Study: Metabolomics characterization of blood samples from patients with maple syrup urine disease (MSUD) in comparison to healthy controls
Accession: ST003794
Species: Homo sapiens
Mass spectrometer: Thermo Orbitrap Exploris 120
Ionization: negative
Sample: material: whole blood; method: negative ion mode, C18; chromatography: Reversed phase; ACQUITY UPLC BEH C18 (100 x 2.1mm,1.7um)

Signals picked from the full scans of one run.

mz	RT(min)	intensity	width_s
204.0660	4.92	4.3e5	3
110.9250	4.92	3.0e6	6
112.9846	4.93	3.8e6	5
358.1981	4.93	1.1e6	3
80.9738	4.95	3.8e6	1
206.9722	4.96	4.4e5	26
110.9250	4.97	3.2e6	4
137.9441	4.98	5.1e5	52
112.9846	4.98	3.7e6	3
694.2740	5.00	3.0e5	4
116.9275	5.00	2.7e6	22
130.9826	5.00	1.4e6	9
110.9250	5.01	3.2e6	3
720.3541	5.01	3.1e5	4
693.7723	5.02	5.4e5	3
146.8658	5.02	3.8e5	39
600.3887	5.02	4.0e5	3
150.9531	5.03	2.9e5	12
464.2064	5.04	6.9e5	3
236.0925	5.04	3.5e6	3
392.1823	5.06	4.2e5	2
108.9009	5.07	1.2e6	7
82.9708	5.07	2.0e6	26
197.8602	5.10	3.2e5	7
102.9557	5.10	2.7e6	19
751.2859	5.10	3.9e5	2
209.8333	5.12	2.9e6	131
130.9826	5.12	1.6e6	6
167.8360	5.12	4.7e5	16
112.9846	5.12	3.7e6	8
110.9250	5.12	3.3e6	4
307.1120	5.13	2.1e6	9
247.0821	5.13	7.6e5	3
78.9178	5.13	5.0e5	30
343.0885	5.13	2.9e5	3
275.1037	5.14	5.9e5	3
108.9009	5.16	1.4e6	9
464.2063	5.16	7.8e5	3
144.0446	5.16	5.8e5	3
160.8780	5.16	3.3e5	32
308.1153	5.16	3.3e5	9
392.1823	5.17	4.4e5	3
179.8411	5.17	1.0e6	134
229.1343	5.17	5.1e5	9
110.9250	5.20	3.6e6	3
160.8046	5.20	2.9e5	4
130.0863	5.21	1.9e6	5
557.3294	5.22	1.4e6	3
112.9846	5.23	3.5e6	4
102.9557	5.23	2.7e6	8
108.9009	5.24	1.4e6	4
110.9250	5.25	3.7e6	1
130.0863	5.25	1.9e6	2
202.0901	5.25	3.9e5	4
172.8416	5.28	5.4e5	92
301.1589	5.28	1.3e6	3
217.1076	5.29	5.3e5	4
120.9538	5.31	2.0e6	39
132.8669	5.31	1.1e6	48
237.0766	5.31	6.1e5	3
110.9250	5.32	3.7e6	3
108.9009	5.32	1.5e6	3
130.9826	5.33	1.5e6	20
169.8333	5.33	7.0e5	111
168.9482	5.33	5.8e5	53
120.9538	5.34	2.0e6	2
731.2919	5.34	6.2e5	2
167.8362	5.34	5.2e5	19
82.9708	5.36	2.0e6	14
91.0182	5.36	8.6e5	9
303.1380	5.36	3.3e5	3
112.9846	5.36	3.5e6	8
102.9557	5.36	2.7e6	9
110.8979	5.37	1.0e6	52
264.1814	5.38	4.0e5	2
343.1393	5.38	8.1e5	3
333.1108	5.39	1.1e6	3
297.1340	5.39	4.8e5	3
130.0863	5.40	1.9e6	28
102.9557	5.41	2.7e6	2
411.0070	5.41	3.0e5	2
112.9845	5.41	3.5e6	2
90.9990	5.41	3.0e5	2
925.9239	5.42	2.9e5	3
112.9846	5.43	3.5e6	4
197.7576	5.43	3.1e5	23
116.9275	5.45	2.2e6	18
386.9388	5.45	6.0e5	29
174.8388	5.46	4.8e5	85
156.8946	5.46	4.0e5	115
134.8937	5.47	3.3e6	10
572.2532	5.47	5.5e5	2
245.1391	5.47	3.1e5	3
572.7542	5.48	3.8e5	3
348.8209	5.49	3.0e5	12
149.9524	5.50	4.5e5	33
137.9440	5.51	7.2e5	27
170.8463	5.51	3.2e5	9
160.8028	5.52	3.7e5	21
228.0242	5.52	3.3e5	2
